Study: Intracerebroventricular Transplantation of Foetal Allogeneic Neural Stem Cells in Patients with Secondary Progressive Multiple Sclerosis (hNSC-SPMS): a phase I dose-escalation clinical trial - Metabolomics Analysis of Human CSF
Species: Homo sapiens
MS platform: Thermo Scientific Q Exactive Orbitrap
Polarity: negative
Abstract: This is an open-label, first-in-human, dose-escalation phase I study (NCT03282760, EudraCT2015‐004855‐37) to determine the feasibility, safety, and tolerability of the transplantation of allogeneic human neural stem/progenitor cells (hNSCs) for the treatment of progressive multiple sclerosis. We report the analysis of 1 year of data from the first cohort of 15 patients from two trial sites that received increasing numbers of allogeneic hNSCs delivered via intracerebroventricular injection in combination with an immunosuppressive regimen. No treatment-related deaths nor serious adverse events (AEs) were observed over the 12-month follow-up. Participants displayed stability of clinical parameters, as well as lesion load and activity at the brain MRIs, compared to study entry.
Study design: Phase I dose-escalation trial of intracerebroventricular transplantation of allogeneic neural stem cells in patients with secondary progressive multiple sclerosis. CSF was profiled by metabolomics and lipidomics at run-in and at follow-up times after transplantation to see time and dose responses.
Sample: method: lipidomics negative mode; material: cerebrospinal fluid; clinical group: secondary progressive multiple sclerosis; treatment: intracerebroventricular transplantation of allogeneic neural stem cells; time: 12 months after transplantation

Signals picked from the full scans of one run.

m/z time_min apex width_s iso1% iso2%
463.0129 4.73 2.4e4 2 - -
174.9540 4.73 2.1e4 16 - -
194.9279 4.73 1.8e4 2 - -
523.0214 4.73 1.8e4 2 - -
483.0043 4.73 1.8e4 2 - -
351.0168 4.73 1.6e4 2 - -
386.9833 4.73 1.4e4 2 - -
366.9947 4.73 1.2e4 2 - -
394.9610 4.73 1.1e4 3 - -
365.0321 4.73 7.8e4 3 22 -
305.0235 4.73 7.7e4 33 - -
381.0105 4.73 4.9e4 3 - -
316.9792 4.73 4.7e4 3 - -
325.0172 4.73 4.2e4 2 - -
260.9540 4.73 4.1e4 2 - -
447.0355 4.73 3.8e4 2 - -
238.8919 4.73 3.6e4 3 - -
178.9501 4.73 3.4e4 2 - -
238.9691 4.73 3.3e4 5 - -
398.9824 4.73 3.1e4 2 - -
161.0097 4.73 3.0e4 2 - -
407.0207 4.73 2.9e4 2 - -
243.0139 4.73 2.3e4 2 - -
271.9411 4.73 2.3e4 4 - -
317.9768 4.73 2.2e4 3 - -
260.8740 4.73 2.2e4 2 - -
172.9572 4.73 1.9e4 3 - -
190.9856 4.73 1.7e4 10 - -
229.9296 4.73 1.7e4 3 - -
127.0001 4.73 1.5e4 3 - -
291.0081 4.73 1.5e4 2 - -
220.9603 4.73 1.4e4 3 - -
215.0047 4.73 1.3e4 3 - -
196.9940 4.73 1.3e4 3 - -
480.9863 4.73 1.3e4 3 - -
373.0109 4.73 1.2e4 4 - -
311.0020 4.73 1.2e4 2 - -
399.9806 4.73 1.2e4 2 - -
168.0020 4.73 1.0e4 3 - -
192.9810 4.73 8.6e3 4 - -
176.9496 4.73 7.8e3 2 - -
141.0523 4.74 5.6e4 8 - -
200.9447 4.74 4.1e4 3 - -
318.9747 4.74 1.7e4 2 - -
263.0132 4.74 1.6e4 2 - -
156.9801 4.74 1.5e4 12 - -
174.9333 4.75 8.7e3 6 - -
263.1404 4.75 8.1e3 2 - -
159.9748 4.76 3.8e4 16 - -
222.6792 4.76 1.8e4 7 - -
243.1353 4.76 8.9e3 2 - -
281.1511 4.76 8.8e3 6 - -
238.1449 4.76 8.7e3 3 - -
240.1607 4.76 8.6e3 6 - -
139.0753 4.76 7.2e3 3 - -
240.1241 4.76 6.9e3 4 - -
184.1337 4.76 6.6e3 9 - -
226.1083 4.76 9.6e3 9 - -
249.1244 4.76 6.2e3 4 - -
280.1669 4.76 6.1e3 4 - -
236.1043 4.77 8.1e3 4 - -
197.1178 4.77 7.1e3 14 - -
281.1874 4.77 6.8e3 3 - -
448.0829 4.77 6.5e3 3 - -
411.0242 4.78 1.3e4 7 - -
433.1209 4.78 1.1e4 11 - -
431.0329 4.78 9.8e3 14 - -
178.0867 4.78 9.0e3 7 - -
215.1287 4.78 8.4e3 15 - -
232.1554 4.78 7.8e3 3 - -
255.1718 4.78 6.8e3 6 - -
247.0179 4.79 2.0e4 8 - -
223.1200 4.79 9.1e3 5 - -
505.0518 4.79 8.3e3 9 - -
341.2084 4.79 7.9e3 10 - -
223.3760 4.79 2.2e4 2 - -
135.0472 4.79 1.6e4 38 - -
300.0438 4.79 1.3e4 7 - -
357.0143 4.79 1.1e4 17 - -
301.0060 4.79 1.1e4 6 - -
427.0190 4.79 9.3e3 8 - -
747.1372 4.79 8.8e3 9 - -
239.4462 4.79 7.9e3 3 - -
180.0660 4.79 6.3e3 5 - -
581.1046 4.80 2.7e4 7 53 32
345.0160 4.80 1.9e4 9 - -
222.6834 4.80 1.4e4 6 - -
492.9911 4.80 9.2e3 10 - -
597.1004 4.80 8.7e3 9 - -
438.8226 4.80 8.2e3 12 - -
431.0870 4.80 6.2e3 2 - -
1279.9988 4.80 5.6e3 4 - -
673.0987 4.81 2.1e4 7 51 -
595.1005 4.81 2.1e4 13 - -
210.0663 4.81 8.7e3 3 - -
256.8659 4.81 8.7e3 5 - -
242.0609 4.81 7.9e3 5 - -
253.0754 4.81 6.7e3 6 - -
136.0393 4.81 6.3e3 5 - -
179.8595 4.81 6.2e3 5 - -
